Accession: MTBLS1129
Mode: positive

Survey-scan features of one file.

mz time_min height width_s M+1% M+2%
361.275 6.00 5.1e3 4 26 19
484.281 6.00 4.6e3 2 30 -
590.318 6.00 4.3e3 5 32 -
88.951 6.01 2.0e4 2 - -
241.978 6.01 1.8e4 3 - -
318.874 6.01 1.3e4 2 - -
316.050 6.01 1.1e4 1 - -
151.034 6.01 9.8e3 116 - -
319.193 6.01 8.2e3 2 - -
273.952 6.01 5.8e3 2 - -
77.037 6.01 4.9e3 2 - -
566.322 6.02 2.8e4 2 25 -
558.294 6.02 9.8e3 2 28 -
628.292 6.02 8.2e3 3 32 -
483.248 6.02 8.2e3 3 - -
627.296 6.02 7.1e3 3 - -
520.869 6.02 6.7e3 2 - -
588.312 6.02 5.7e3 4 40 -
319.197 6.02 4.4e3 4 - -
271.656 6.02 2.3e4 3 - -
321.623 6.02 2.1e4 4 35 -
520.752 6.02 2.0e4 2 - -
459.356 6.02 1.9e4 3 - -
621.282 6.02 1.5e4 3 - -
292.148 6.02 1.3e4 4 22 -
539.815 6.02 8.6e3 2 - -
313.634 6.02 8.2e3 4 42 -
369.349 6.02 8.2e3 17 - -
558.288 6.02 8.0e3 3 34 -
603.291 6.02 7.0e3 5 - -
643.277 6.02 5.5e3 4 - -
327.076 6.02 5.3e3 3 - -
283.657 6.02 4.5e3 4 38 -
240.099 6.02 4.2e3 3 - -
330.122 6.03 1.0e4 4 51 -
333.624 6.03 4.5e3 3 - -
659.248 6.03 4.4e3 5 38 -
436.281 6.05 1.3e4 4 24 -
814.432 6.06 5.7e3 3 44 -
237.002 6.06 4.2e3 3 - -
330.335 6.07 8.7e3 3 - -
218.148 6.07 4.1e3 12 - -
272.936 6.09 8.0e3 6 - -
448.341 6.09 6.1e3 3 - -
236.999 6.09 4.5e3 8 - -
337.102 6.10 5.3e3 13 - -
605.550 6.10 4.8e3 32 - -
255.945 6.10 1.1e4 4 - -
466.290 6.10 5.7e3 3 - -
125.082 6.10 4.5e3 8 - -
165.045 6.11 5.1e3 13 - -
282.903 6.11 4.2e3 9 - -
235.169 6.12 1.2e4 4 - -
280.150 6.12 5.1e3 2 - -
508.336 6.12 1.8e4 4 28 -
272.933 6.12 8.0e3 10 - -
125.086 6.12 4.6e3 3 - -
508.342 6.13 1.9e4 4 27 -
528.308 6.13 1.1e4 3 26 25
273.646 6.13 5.9e3 3 - -
286.310 6.13 1.3e4 3 18 -
449.197 6.14 4.9e3 3 - -
476.275 6.14 7.2e3 3 31 -
304.658 6.14 5.2e3 3 54 -
570.353 6.15 1.8e4 4 30 -
492.238 6.15 5.0e3 3 - -
340.319 6.15 6.8e3 4 - -
546.354 6.15 6.3e3 3 32 -
304.654 6.16 5.1e3 2 55 -
457.207 6.16 4.6e3 3 23 -
534.293 6.16 8.9e3 3 28 15
295.194 6.16 4.6e3 3 - -
301.073 6.16 4.2e3 47 - -
309.622 6.17 2.0e4 3 30 -
240.099 6.17 1.4e4 3 - -
597.282 6.17 1.2e4 3 33 -
515.312 6.17 1.0e4 2 51 -
478.327 6.17 9.5e3 3 - -
336.223 6.17 8.8e3 3 21 -
301.635 6.17 8.6e3 4 37 -
496.742 6.17 8.6e3 2 - -
603.297 6.17 7.1e3 3 - -
564.312 6.17 6.3e3 3 36 28
280.174 6.17 5.4e3 3 - -
457.198 6.17 4.9e3 3 - -
459.248 6.17 4.7e3 3 - -
318.621 6.17 4.2e3 3 - -
184.072 6.17 2.3e4 3 - -
276.650 6.17 1.4e4 4 26 -
332.328 6.20 8.8e3 3 29 -
332.333 6.20 8.9e3 3 26 -
398.326 6.22 4.4e3 4 - -
218.151 6.22 4.2e3 6 - -
605.548 6.23 4.5e3 18 - -
239.966 6.23 8.4e3 16 - -
504.308 6.24 1.2e4 3 27 -
184.002 6.24 1.2e4 4 - -
272.933 6.24 7.1e3 5 - -
303.232 6.24 5.8e3 3 - -
236.999 6.24 4.4e3 5 - -
255.945 6.24 1.1e4 3 - -
125.085 6.24 5.2e3 8 - -
217.104 6.24 4.8e3 13 - -
282.903 6.24 4.2e3 3 - -
796.541 6.25 1.6e4 3 38 9
215.093 6.25 5.6e3 19 - -
292.656 6.26 1.8e4 3 30 -
757.467 6.26 1.6e4 3 34 10
369.350 6.26 7.4e3 15 - -
126.989 6.26 4.2e3 2 - -
255.628 6.26 1.4e4 3 - -
270.208 6.26 1.1e4 3 - -
329.209 6.26 5.0e3 3 - -
291.252 6.27 2.6e4 3 15 -
336.310 6.27 2.4e4 3 19 -
538.245 6.27 1.0e4 2 34 -
151.095 6.27 7.3e3 3 - -
375.202 6.27 4.9e3 3 - -
560.224 6.27 4.1e3 2 - -
335.278 6.27 2.9e4 3 - -
568.336 6.27 1.3e4 3 40 -
493.240 6.27 9.1e3 3 - -
380.335 6.27 9.0e3 3 22 -
288.600 6.27 5.7e3 3 - -
555.236 6.27 5.3e3 2 - -
510.214 6.27 5.2e3 3 - -
691.462 6.27 4.8e3 3 - -
473.266 6.28 1.3e4 3 47 -
490.221 6.28 1.1e4 3 - -
454.679 6.28 9.7e3 2 - -
282.277 6.28 7.8e3 3 - -
472.212 6.28 6.0e3 4 - -
450.357 6.28 5.2e3 3 33 -
603.297 6.28 2.5e4 5 21 -
366.335 6.28 2.2e4 3 22 -
433.230 6.28 6.2e3 3 23 -
618.251 6.28 5.7e3 3 - -
692.488 6.28 5.1e3 4 38 -
247.637 6.28 5.1e3 3 - -
945.516 6.28 4.5e3 3 56 -
474.746 6.28 4.1e3 3 - -
664.726 6.28 4.1e3 3 - -
513.262 6.29 1.6e4 3 38 -
486.298 6.29 1.3e4 2 75 -
259.147 6.29 7.5e3 3 - -
505.272 6.29 5.6e3 3 59 -
987.570 6.29 2.2e4 2 50 15
502.347 6.29 9.3e3 2 - -
647.434 6.29 7.9e3 4 - -
472.768 6.29 5.2e3 3 - -
444.369 6.30 2.5e4 3 26 -
177.956 6.30 1.6e4 5 - -
374.187 6.30 1.1e4 4 39 -
482.735 6.30 1.0e4 3 44 -
557.290 6.30 7.6e3 3 - -
752.948 6.30 6.1e3 3 40 -
993.121 6.30 4.9e3 2 46 -
496.970 6.31 2.7e4 2 - -
259.658 6.31 2.3e4 4 44 -
269.643 6.31 1.8e4 3 31 -
797.473 6.31 1.6e4 3 83 -
502.104 6.31 1.3e4 2 - -
500.850 6.31 1.3e4 2 - -
805.466 6.31 1.3e4 3 78 -
318.119 6.31 1.1e4 5 31 -
517.312 6.31 9.9e3 3 31 -
565.312 6.31 8.6e3 3 - -
767.480 6.31 8.4e3 3 - -
788.983 6.31 8.1e3 3 95 -
566.296 6.31 7.9e3 3 - -
543.274 6.31 6.8e3 3 60 -
268.318 6.31 6.8e3 4 - -
291.617 6.31 6.1e3 3 - -
159.946 6.31 5.6e3 4 - -
485.774 6.31 4.9e3 3 - -
796.976 6.31 4.9e3 3 - -
296.055 6.31 4.8e3 3 - -
267.943 6.31 2.5e4 3 - -
564.315 6.31 2.4e4 4 36 -
524.301 6.31 2.3e4 3 41 -
518.735 6.31 2.1e4 3 - -
301.635 6.31 2.1e4 5 42 -
515.545 6.31 2.0e4 2 - -
498.136 6.31 1.9e4 2 - -
754.988 6.31 1.8e4 3 90 -
289.177 6.31 1.7e4 4 45 -
557.797 6.31 1.5e4 3 49 -
500.685 6.31 1.4e4 1 - -
258.640 6.31 1.4e4 4 - -
525.301 6.31 1.2e4 3 40 -
534.788 6.31 1.2e4 3 32 -
351.201 6.31 1.1e4 3 75 -
277.665 6.31 1.1e4 5 35 -
602.272 6.31 9.8e3 5 - -
297.147 6.31 9.4e3 3 37 -
342.336 6.31 8.2e3 4 24 -
522.797 6.31 7.4e3 3 34 -
289.675 6.31 7.2e3 4 56 -
641.364 6.31 6.6e3 3 46 -
648.462 6.31 6.4e3 6 - -
148.531 6.31 6.2e3 4 - -
503.281 6.31 6.2e3 2 - -
521.637 6.31 6.2e3 3 76 -
336.220 6.31 5.7e3 3 - -
997.670 6.31 5.5e3 3 58 -
595.261 6.31 5.5e3 5 - -
136.930 6.31 4.5e3 5 - -
783.963 6.31 4.1e3 3 94 -
565.784 6.32 1.1e4 3 18 -
502.285 6.32 1.1e4 3 - -
475.216 6.32 1.0e4 5 - -
281.168 6.32 9.3e3 2 24 -
665.258 6.32 6.5e3 5 33 -
275.634 6.32 5.7e3 2 - -
620.693 6.32 4.9e3 3 - -
321.182 6.32 4.6e3 6 35 -
314.030 6.32 4.3e3 3 - -
296.621 6.32 4.2e3 5 - -
326.112 6.32 4.2e3 3 - -
603.410 6.32 1.0e4 5 - -
240.099 6.32 8.0e3 5 - -
570.266 6.32 5.3e3 4 - -
664.242 6.32 5.1e3 5 - -
140.542 6.32 5.0e3 4 - -
318.619 6.33 1.1e4 3 - -
586.304 6.33 9.3e3 5 - -
775.986 6.33 5.0e3 3 83 -
521.331 6.33 4.9e3 5 - -
277.154 6.33 2.2e4 5 - -
528.318 6.33 1.8e4 2 58 -
559.384 6.33 1.6e4 4 - -
619.263 6.33 6.2e3 5 - -
618.245 6.33 5.4e3 2 - -
528.325 6.34 1.9e4 3 55 -
604.435 6.34 1.1e4 5 - -
576.655 6.34 9.6e3 3 - -
435.307 6.34 6.7e3 3 47 -
424.341 6.34 4.3e3 3 - -
606.309 6.34 8.3e3 3 - -
522.589 6.34 5.8e3 3 - -
400.705 6.34 4.3e3 2 - -
553.310 6.35 8.4e3 2 26 -
560.412 6.35 1.8e4 3 31 -
365.136 6.35 1.3e4 5 24 -
532.618 6.35 1.2e4 3 - -
299.164 6.35 7.5e3 2 - -
553.315 6.35 7.4e3 5 - -
471.331 6.36 3.0e4 4 - -
516.389 6.36 2.4e4 3 30 -
509.287 6.36 8.3e3 4 24 -
488.586 6.36 6.3e3 3 - -
437.204 6.37 1.1e4 4 - -
465.259 6.37 6.0e3 5 - -
315.179 6.37 5.0e3 4 - -
337.106 6.37 4.3e3 6 - -
428.335 6.37 2.8e4 4 25 -
383.278 6.37 2.4e4 4 - -
405.467 6.37 6.6e3 3 - -
449.506 6.37 4.1e3 3 - -
271.154 6.38 9.6e3 4 - -
255.945 6.38 8.7e3 6 - -
272.933 6.38 6.0e3 4 - -
232.927 6.38 4.6e3 4 - -
143.996 6.38 1.4e4 7 - -
384.308 6.38 1.2e4 5 24 -
356.279 6.38 5.2e3 5 - -
317.207 6.39 1.8e4 4 21 -
110.008 6.39 1.3e4 8 15 -
184.002 6.39 9.0e3 4 - -
160.987 6.39 4.4e3 6 - -
236.999 6.39 4.1e3 8 - -
167.012 6.39 1.1e4 7 - -
239.966 6.39 6.8e3 8 - -
215.093 6.39 4.9e3 2 - -
231.907 6.39 4.6e3 7 - -
217.104 6.40 4.2e3 10 - -
470.384 6.40 6.8e3 5 - -
125.082 6.42 4.8e3 9 - -
507.296 6.42 4.5e3 3 - -
301.073 6.42 4.2e3 10 - -
372.345 6.43 1.0e4 3 25 -
287.609 6.43 4.4e3 3 - -
587.165 6.43 4.3e3 2 32 -
301.609 6.43 1.0e4 3 29 -
581.251 6.43 6.3e3 3 25 -
480.822 6.44 1.8e4 2 41 -
459.245 6.44 1.7e4 4 - -
498.229 6.44 1.5e4 4 - -
278.604 6.44 1.1e4 2 - -
448.338 6.44 1.1e4 2 - -
372.349 6.44 9.7e3 2 25 -
586.241 6.44 5.5e3 3 - -
782.565 6.44 4.1e3 8 43 -
251.642 6.44 1.9e4 3 36 -
457.204 6.44 1.7e4 3 - -
308.294 6.44 1.2e4 3 21 -
536.227 6.44 9.2e3 4 - -
252.643 6.44 4.5e3 2 - -
538.229 6.44 4.4e3 5 - -
426.570 6.45 2.4e4 3 8 -
521.308 6.45 1.1e4 2 - -
539.275 6.45 1.0e4 3 54 -
531.291 6.45 5.9e3 3 47 -
959.601 6.45 4.5e3 3 42 -
512.322 6.45 8.8e3 3 75 -
508.750 6.45 4.9e3 1 - -
512.816 6.46 5.9e3 3 53 -
470.288 6.46 4.3e3 2 82 -
623.299 6.46 1.8e4 5 - -
544.761 6.46 1.2e4 3 - -
497.250 6.46 1.1e4 3 47 -
184.073 6.46 1.1e4 3 - -
533.841 6.46 6.6e3 3 - -
271.646 6.46 6.1e3 2 - -
757.917 6.46 5.4e3 3 80 -
322.631 6.47 2.4e4 5 33 -
590.329 6.47 9.4e3 5 34 -
273.667 6.47 8.9e3 4 - -
998.582 6.47 8.1e3 3 32 -
552.319 6.47 7.6e3 2 50 -
644.265 6.47 7.3e3 4 - -
240.099 6.47 6.0e3 3 - -
271.650 6.47 5.4e3 4 - -
669.412 6.47 5.3e3 3 - -
290.638 6.47 4.9e3 5 50 -
770.960 6.47 4.8e3 3 83 -
628.286 6.47 4.4e3 5 - -
280.959 6.47 4.3e3 3 - -
802.495 6.47 4.2e3 3 54 -
629.314 6.47 2.8e4 4 23 -
266.284 6.47 2.7e4 3 19 -
491.310 6.47 1.3e4 3 65 -
420.287 6.47 1.0e4 3 - -
417.236 6.47 1.0e4 3 25 -
314.642 6.47 9.8e3 6 43 -
528.365 6.47 9.6e3 4 - -
439.798 6.47 9.2e3 2 - -
331.124 6.47 7.4e3 3 - -
282.652 6.47 7.3e3 3 - -
510.285 6.47 6.8e3 2 59 -
913.530 6.47 6.7e3 3 52 -
373.871 6.47 6.2e3 3 56 -
364.261 6.47 6.0e3 4 - -
251.152 6.47 5.7e3 3 - -
435.225 6.47 5.5e3 3 - -
612.325 6.47 5.5e3 6 - -
645.278 6.47 5.3e3 4 40 -
451.211 6.47 5.0e3 4 - -
802.000 6.47 4.3e3 3 99 -
438.786 6.48 2.4e4 3 - -
457.271 6.48 2.1e4 2 50 -
289.654 6.48 1.7e4 2 31 -
273.169 6.48 1.7e4 4 - -
456.216 6.48 1.5e4 5 - -
474.227 6.48 1.1e4 4 - -
257.601 6.48 9.0e3 2 - -
552.315 6.48 7.1e3 4 - -
247.630 6.48 6.5e3 4 - -
331.625 6.48 5.7e3 4 - -
267.286 6.48 5.5e3 4 - -
612.317 6.48 5.2e3 4 - -
508.288 6.48 5.1e3 3 - -
624.299 6.48 4.5e3 6 - -
257.598 6.48 7.6e3 5 - -
331.128 6.48 6.0e3 3 - -
494.217 6.48 5.9e3 1 - -
260.658 6.49 1.3e4 2 - -
506.278 6.49 8.1e3 4 52 -
530.324 6.50 9.7e3 3 33 -
564.297 6.50 4.5e3 4 - -
428.340 6.50 8.6e3 4 28 -
298.040 6.51 2.7e4 1 - -
321.211 6.51 1.9e4 2 - -
198.939 6.51 1.6e4 2 - -
332.330 6.51 1.5e4 1 - -
101.948 6.51 1.4e4 1 - -
231.907 6.51 9.9e3 1 - -
151.034 6.51 8.0e3 10 - -
77.038 6.51 5.1e3 2 - -
594.355 6.52 7.6e3 3 34 -
548.374 6.52 6.4e3 3 32 -
305.664 6.52 6.3e3 3 - -
572.369 6.52 3.0e4 3 27 -
300.990 6.52 8.4e3 5 23 -
594.350 6.52 8.2e3 3 - -
363.317 6.53 6.0e3 4 31 -
125.081 6.53 4.8e3 3 - -
510.355 6.54 2.3e4 6 26 -
400.302 6.54 5.0e3 3 - -
406.273 6.55 1.8e4 4 - -
399.177 6.55 9.1e3 3 - -
82.014 6.55 5.1e3 40 - -
259.153 6.55 4.6e3 4 - -
301.141 6.55 6.0e3 5 - -
274.656 6.55 4.6e3 4 - -
283.261 6.55 4.4e3 3 - -
452.372 6.56 3.0e4 3 27 5
411.093 6.56 1.3e4 3 - -
255.943 6.57 7.1e3 30 - -
326.377 6.57 6.2e3 3 24 -
